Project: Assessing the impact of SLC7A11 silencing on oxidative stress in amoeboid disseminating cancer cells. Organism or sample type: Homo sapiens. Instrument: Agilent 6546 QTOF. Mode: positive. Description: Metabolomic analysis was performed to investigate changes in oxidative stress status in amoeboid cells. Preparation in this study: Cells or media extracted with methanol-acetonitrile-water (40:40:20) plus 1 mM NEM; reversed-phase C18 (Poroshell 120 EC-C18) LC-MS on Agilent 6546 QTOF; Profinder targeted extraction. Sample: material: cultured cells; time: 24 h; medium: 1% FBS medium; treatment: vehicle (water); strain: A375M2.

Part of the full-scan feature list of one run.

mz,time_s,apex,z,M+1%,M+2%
983.560,1041,5.6e3,-,-,-
256.299,1042,1.3e4,1,28,-
967.589,1042,1.3e4,1,64,27
342.371,1043,3.4e4,1,28,-
617.245,1045,2.2e4,1,45,11
475.322,1045,8.8e3,-,-,-
400.340,1046,6.4e3,-,-,-
305.170,1046,6.2e3,-,-,-
439.228,1046,5.9e3,-,-,-
327.176,1047,1.3e4,1,30,-
391.327,1048,1.7e4,1,34,-
898.317,1048,7.4e3,1,51,-
329.135,1048,6.7e3,-,-,-
340.356,1049,3.3e4,1,30,-
429.186,1049,7.1e3,-,-,-
395.165,1050,2.6e4,1,21,-
105.953,1050,1.6e4,-,-,-
113.059,1051,1.5e4,-,-,-
393.150,1051,1.0e4,1,38,-
324.161,1051,6.0e3,-,-,-
399.306,1051,5.9e3,-,-,-
339.153,1052,8.5e3,-,-,-
181.122,1052,5.5e3,-,-,-
339.118,1053,2.4e4,1,17,10
241.142,1053,1.2e4,1,21,-
269.137,1053,1.1e4,-,-,-
135.080,1053,9.3e3,-,-,-
181.120,1053,7.8e3,-,-,-
107.085,1053,7.6e3,-,-,-
209.116,1053,6.6e3,-,-,-
329.228,1053,6.0e3,-,-,-
163.075,1053,6.0e3,-,-,-
469.145,1054,1.7e4,1,30,10
191.142,1054,9.7e3,-,-,-
371.275,1054,6.2e3,-,-,-
471.217,1055,8.4e3,-,-,-
468.307,1055,7.1e3,1,31,-
482.359,1055,6.0e3,1,35,-
1023.364,1056,6.6e3,1,58,-
417.142,1057,1.6e4,1,27,-
330.947,1057,1.1e4,1,16,65
325.095,1057,7.9e3,-,-,-
409.181,1058,8.7e3,1,27,-
355.280,1058,5.5e3,-,-,-
351.176,1059,1.1e4,-,-,-
493.245,1059,9.8e3,2,64,-
963.500,1059,8.5e3,1,67,-
259.166,1059,5.9e3,-,-,-
194.117,1060,9.6e3,-,-,-
121.977,1060,7.1e3,-,-,-
491.129,1060,6.3e3,-,-,-
305.282,1061,1.1e4,-,-,-
471.231,1062,1.7e4,2,58,-
285.093,1063,1.3e4,-,-,-
307.075,1063,1.3e4,-,-,-
453.165,1064,2.9e4,1,32,-
449.147,1064,7.7e3,-,-,-
427.169,1064,6.5e3,-,-,-
771.516,1064,5.6e3,-,-,-
235.132,1065,3.2e4,1,23,-
411.197,1065,1.5e4,1,31,-
273.087,1065,1.3e4,-,-,-
415.121,1065,9.6e3,1,31,-
529.355,1065,8.5e3,1,37,-
787.511,1065,6.0e3,1,66,-
671.317,1065,5.8e3,-,-,-
377.165,1066,1.4e4,1,32,-
304.310,1067,8.6e3,-,-,-
371.145,1067,8.6e3,-,-,-
318.314,1068,1.3e4,-,-,-
179.142,1068,6.3e3,-,-,-
307.223,1069,6.3e3,-,-,-
451.191,1070,1.1e4,1,33,-
249.108,1070,9.8e3,-,-,-
281.293,1070,6.1e3,-,-,-
315.155,1072,3.7e4,1,16,-
331.129,1072,2.2e4,1,19,-
423.197,1072,1.5e4,-,-,-
357.165,1072,7.4e3,-,-,-
314.283,1072,6.0e3,-,-,-
1148.411,1072,5.9e3,1,57,31
539.207,1073,2.0e4,1,33,-
555.180,1073,1.1e4,1,26,-
310.200,1073,1.1e4,1,21,-
265.179,1073,9.1e3,1,25,-
288.252,1074,1.4e4,-,-,-
286.879,1074,7.7e3,-,-,-
413.281,1074,5.9e3,-,-,-
342.372,1075,8.5e3,-,-,-
407.166,1076,2.0e4,1,22,-
285.202,1078,8.7e3,-,-,-
349.181,1078,7.9e3,-,-,-
363.139,1078,5.9e3,-,-,-
329.228,1078,5.9e3,-,-,-
453.166,1083,3.3e4,1,25,-
337.233,1083,2.5e4,1,20,-
353.207,1083,5.5e3,-,-,-
493.245,1085,2.3e4,2,61,-
963.500,1085,2.1e4,1,64,-
507.217,1085,9.5e3,-,-,-
457.151,1085,9.4e3,1,32,-
300.288,1086,6.0e3,-,-,-
525.228,1088,2.7e4,1,29,-
249.181,1088,1.2e4,-,-,-
539.244,1088,1.1e4,1,43,-
425.285,1088,6.0e3,-,-,-
471.231,1089,3.2e4,2,51,-
381.259,1089,2.2e4,1,20,-
935.446,1089,8.5e3,1,50,-
914.518,1089,7.5e3,-,-,-
113.059,1090,8.1e3,-,-,-
367.129,1090,6.6e3,-,-,-
448.252,1091,2.4e4,1,25,-
520.249,1091,2.2e4,1,37,-
520.270,1091,6.1e3,-,-,-
469.181,1091,6.0e3,-,-,-
494.321,1092,7.3e3,1,39,-
875.448,1092,6.9e3,-,-,-
516.302,1092,6.4e3,-,-,-
413.215,1093,1.1e4,-,-,-
209.152,1094,5.9e3,-,-,-
495.217,1095,3.4e4,1,27,-
319.129,1095,1.4e4,-,-,-
357.145,1095,6.8e3,-,-,-
304.311,1095,5.9e3,-,-,-
365.113,1096,7.1e3,-,-,-
490.262,1096,6.0e3,-,-,-
343.001,1097,9.7e3,-,-,-
312.361,1097,7.3e3,-,-,-
383.123,1097,7.2e3,-,-,-
303.061,1097,6.9e3,-,-,-
803.538,1097,6.2e3,-,-,-
327.006,1098,2.6e4,1,14,62
435.176,1098,6.9e3,-,-,-
344.998,1098,6.5e3,-,-,-
876.538,1098,6.2e3,-,-,-
525.284,1098,6.0e3,-,-,-
483.196,1098,5.9e3,-,-,-
337.103,1099,3.7e4,1,24,-
407.181,1099,5.9e3,-,-,-
413.193,1099,5.7e3,-,-,-
119.085,1100,1.8e4,-,-,-
167.070,1100,1.2e4,-,-,-
355.084,1100,9.9e3,-,-,-
523.212,1100,7.4e3,-,-,-
524.272,1100,6.2e3,-,-,-
283.262,1101,3.7e4,1,24,-
830.026,1101,7.8e3,-,-,-
502.290,1101,7.1e3,-,-,-
818.357,1101,6.9e3,-,-,-
869.507,1101,6.0e3,-,-,-
323.158,1102,1.6e4,-,-,-
446.236,1102,9.7e3,-,-,-
459.130,1102,6.3e3,-,-,-
898.042,1102,5.5e3,2,86,-
808.516,1102,5.5e3,-,-,-
719.460,1103,1.0e4,1,29,-
874.061,1103,6.0e3,-,-,-
599.235,1104,1.2e4,-,-,-
661.270,1104,7.3e3,-,-,-
205.158,1105,1.4e4,-,-,-
407.166,1106,2.2e4,1,24,-
673.207,1106,1.2e4,-,-,-
877.031,1106,5.8e3,-,-,-
793.238,1106,5.6e3,-,-,-
526.290,1107,8.0e3,-,-,-
321.239,1107,6.0e3,-,-,-
834.984,1108,1.0e4,-,-,-
833.014,1108,7.6e3,-,-,-
548.271,1108,6.2e3,-,-,-
678.915,1108,5.6e3,-,-,-
876.031,1109,1.0e4,2,81,-
856.997,1109,8.5e3,-,-,-
315.155,1109,7.2e3,-,-,-
322.345,1109,6.9e3,-,-,-
367.189,1109,6.8e3,-,-,-
312.361,1110,3.1e4,1,29,-
365.192,1110,1.3e4,-,-,-
852.041,1110,1.0e4,-,-,-
286.309,1110,9.2e3,-,-,-
389.170,1110,8.1e3,-,-,-
578.996,1110,7.1e3,3,54,-
878.508,1110,6.5e3,-,-,-
591.685,1110,6.0e3,-,-,-
590.032,1111,7.4e3,3,99,-
423.198,1111,6.5e3,-,-,-
790.958,1112,1.9e4,-,-,-
832.506,1112,1.7e4,-,-,-
856.503,1112,8.8e3,1,51,-
873.553,1112,8.2e3,2,94,-
605.041,1112,7.0e3,-,-,-
577.008,1112,6.1e3,3,132,-
372.364,1113,2.8e4,1,31,-
829.527,1113,1.7e4,1,49,-
251.236,1113,1.1e4,-,-,-
209.153,1113,8.3e3,-,-,-
282.278,1113,7.5e3,-,-,-
653.359,1113,6.4e3,-,-,-
606.359,1113,5.9e3,3,98,-
381.180,1114,1.7e4,-,-,-
854.018,1114,1.4e4,2,89,-
309.277,1114,1.3e4,-,-,-
856.495,1114,9.2e3,1,49,-
359.198,1114,8.0e3,-,-,-
400.340,1114,7.4e3,-,-,-
895.567,1114,5.6e3,-,-,-
809.992,1115,2.3e4,2,102,-
851.540,1115,1.3e4,2,80,-
812.972,1115,1.3e4,2,62,-
397.157,1115,7.8e3,-,-,-
575.357,1115,7.4e3,-,-,-
604.710,1115,6.4e3,-,-,-
560.686,1115,6.1e3,-,-,-
768.444,1116,2.4e4,1,49,-
832.005,1116,1.8e4,1,55,-
830.029,1116,1.4e4,-,-,-
372.345,1116,1.2e4,-,-,-
873.557,1116,7.4e3,-,-,-
549.644,1116,5.8e3,-,-,-
785.502,1117,2.5e4,1,49,-
834.483,1117,1.2e4,-,-,-
340.186,1117,7.2e3,-,-,-
223.111,1117,6.3e3,-,-,-
609.332,1118,2.2e4,1,44,-
604.377,1118,1.4e4,1,46,-
502.290,1118,1.3e4,1,49,-
226.950,1118,1.3e4,-,-,-
524.273,1118,9.8e3,-,-,-
605.379,1118,9.0e3,-,-,-
732.404,1118,7.7e3,2,64,-
575.692,1118,6.7e3,-,-,-
568.337,1118,5.7e3,-,-,-
746.932,1119,2.4e4,2,48,-
807.514,1119,2.3e4,2,88,-
812.469,1119,1.8e4,1,46,-
562.334,1119,7.3e3,3,64,-
789.480,1119,5.7e3,-,-,-
1053.389,1120,9.6e3,1,65,-
754.419,1120,7.2e3,2,79,-
495.218,1120,6.0e3,-,-,-
776.429,1120,6.0e3,1,62,-
787.979,1121,3.4e4,2,78,-
186.221,1121,3.3e4,-,-,-
766.468,1121,2.9e4,1,22,-
790.457,1121,2.1e4,1,45,-
768.946,1121,2.0e4,-,-,-
658.880,1121,1.1e4,-,-,-
703.408,1121,9.7e3,-,-,-
451.228,1121,7.3e3,-,-,-
560.682,1121,5.5e3,-,-,-
353.135,1122,1.9e4,-,-,-
599.236,1123,1.1e4,-,-,-
636.867,1123,8.4e3,-,-,-
834.987,1123,7.6e3,-,-,-
431.237,1123,6.5e3,-,-,-
634.887,1123,6.1e3,-,-,-
677.914,1124,3.2e4,-,-,-
744.455,1124,3.1e4,2,48,-
746.431,1124,2.7e4,-,-,-
359.238,1124,1.3e4,-,-,-
103.075,1124,6.2e3,-,-,-
732.909,1124,6.1e3,-,-,-
561.016,1124,6.0e3,-,-,-
729.928,1124,5.9e3,1,55,-
765.966,1125,3.6e4,1,43,-
741.476,1125,3.2e4,1,37,-
572.450,1125,1.7e4,1,48,-
354.283,1125,1.1e4,-,-,-
301.139,1125,7.3e3,-,-,-
457.220,1125,7.0e3,-,-,-
479.202,1125,6.6e3,-,-,-
631.917,1125,6.1e3,-,-,-
688.379,1125,5.8e3,-,-,-
699.927,1126,3.7e4,1,31,-
763.488,1126,3.2e4,2,76,-
702.405,1126,3.0e4,-,-,-
209.153,1126,2.5e4,1,20,-
786.003,1126,2.2e4,-,-,-
227.199,1126,1.7e4,1,24,-
653.925,1126,1.3e4,-,-,-
676.439,1126,8.1e3,-,-,-
656.904,1126,8.0e3,-,-,-
697.450,1127,2.8e4,2,72,-
804.543,1127,1.8e4,-,-,-
658.379,1127,1.6e4,1,50,-
690.497,1127,8.8e3,-,-,-
764.503,1127,6.3e3,-,-,-
751.939,1127,5.6e3,2,71,-
724.418,1128,2.8e4,2,71,-
766.972,1128,1.2e4,-,-,-
611.875,1128,1.1e4,-,-,-
322.178,1128,1.0e4,-,-,-
614.353,1128,8.8e3,2,94,-
710.392,1128,6.7e3,2,76,-
675.436,1129,2.4e4,-,-,-
741.977,1129,2.4e4,-,-,-
678.416,1129,2.2e4,2,52,-
702.906,1129,2.0e4,1,20,-
927.667,1129,2.0e4,1,71,29
527.253,1129,1.6e4,1,40,-
104.106,1129,1.0e4,-,-,-
631.911,1129,8.6e3,2,53,-
546.341,1129,6.8e3,-,-,-
719.463,1130,3.5e4,2,77,-
722.442,1130,3.0e4,1,26,-
803.540,1130,2.9e4,-,-,-
416.371,1130,2.6e4,1,23,-
680.392,1130,2.2e4,2,68,-
415.271,1130,1.6e4,1,20,-
760.580,1130,8.9e3,-,-,-
646.470,1130,8.1e3,-,-,-
1068.792,1130,7.8e3,-,-,-
589.861,1130,6.9e3,2,70,-
544.338,1130,6.4e3,-,-,-
700.429,1131,2.5e4,-,-,-
205.158,1131,1.5e4,1,23,-
943.661,1131,1.5e4,1,69,-
636.366,1131,1.2e4,-,-,-
1332.837,1131,7.7e3,-,-,-
299.218,1131,6.5e3,-,-,-
805.545,1131,6.4e3,-,-,-
655.901,1132,2.2e4,2,71,-
653.423,1132,1.8e4,1,37,-
698.453,1132,9.7e3,-,-,-
436.340,1132,7.1e3,-,-,-
570.383,1132,5.5e3,-,-,-
720.465,1133,1.2e4,-,-,-
634.390,1133,1.1e4,2,61,-
399.098,1133,9.6e3,-,-,-
381.145,1133,9.5e3,-,-,-
1381.820,1133,5.6e3,-,-,-
383.123,1134,2.9e4,1,28,-
222.148,1134,2.7e4,1,17,-
343.131,1134,1.5e4,-,-,-
773.397,1134,1.4e4,1,50,-
166.085,1134,1.2e4,-,-,-
609.397,1134,9.5e3,-,-,-
1293.768,1134,7.4e3,1,72,-
880.516,1134,6.8e3,1,71,-
1376.865,1134,6.4e3,1,65,-
913.521,1134,6.3e3,-,-,-
1333.841,1134,5.6e3,1,58,-
675.938,1135,1.7e4,-,-,-
895.511,1135,1.6e4,1,68,-
755.388,1135,1.4e4,1,49,-
879.516,1135,1.4e4,1,55,35
247.072,1135,1.2e4,-,-,-
602.445,1135,9.4e3,-,-,-
1249.742,1135,6.7e3,1,71,-
105.043,1136,1.3e4,-,-,-
115.054,1136,1.2e4,-,-,-
193.100,1136,1.1e4,-,-,-
121.028,1136,9.5e3,-,-,-
1244.786,1136,8.4e3,1,80,-
757.401,1136,7.8e3,1,46,-
1337.793,1136,6.5e3,-,-,-
701.434,1136,6.0e3,-,-,-
367.127,1137,3.7e4,1,33,-
392.286,1137,1.6e4,-,-,-
167.033,1137,1.2e4,-,-,-
1288.812,1137,8.2e3,1,73,32
413.191,1138,3.2e4,1,29,-
633.888,1138,1.4e4,1,28,-
385.377,1138,1.2e4,-,-,-
558.418,1138,1.2e4,1,41,-
429.165,1138,6.7e3,-,-,-
612.376,1138,6.1e3,-,-,-
391.209,1138,6.0e3,-,-,-
631.410,1139,1.3e4,1,24,-
279.158,1139,1.3e4,-,-,-
1200.761,1139,8.5e3,1,63,-
676.447,1139,5.9e3,-,-,-
547.248,1140,9.8e3,-,-,-
607.284,1140,9.8e3,-,-,-
387.089,1140,9.3e3,-,-,-
761.391,1140,7.8e3,-,-,-
528.305,1140,7.6e3,-,-,-
612.379,1140,7.1e3,-,-,-
609.899,1140,5.9e3,-,-,-
542.294,1140,5.9e3,-,-,-
119.085,1141,3.2e4,1,15,-
602.330,1141,1.5e4,-,-,-
363.155,1141,1.0e4,-,-,-
1156.734,1141,8.0e3,1,55,-
1205.716,1141,7.9e3,1,50,-
885.517,1141,6.8e3,-,-,-
589.863,1141,6.7e3,-,-,-
761.583,1141,6.3e3,-,-,-
1161.689,1141,6.2e3,1,60,-
901.513,1141,5.9e3,-,-,-
325.200,1142,3.6e4,1,23,-
269.137,1142,2.1e4,-,-,-
237.111,1142,1.5e4,-,-,-
209.116,1142,1.4e4,-,-,-
514.393,1142,1.2e4,-,-,-
481.402,1142,6.5e3,-,-,-
293.173,1142,5.9e3,-,-,-
219.174,1142,5.5e3,-,-,-
456.233,1143,2.5e4,1,28,-
633.889,1143,1.3e4,-,-,-
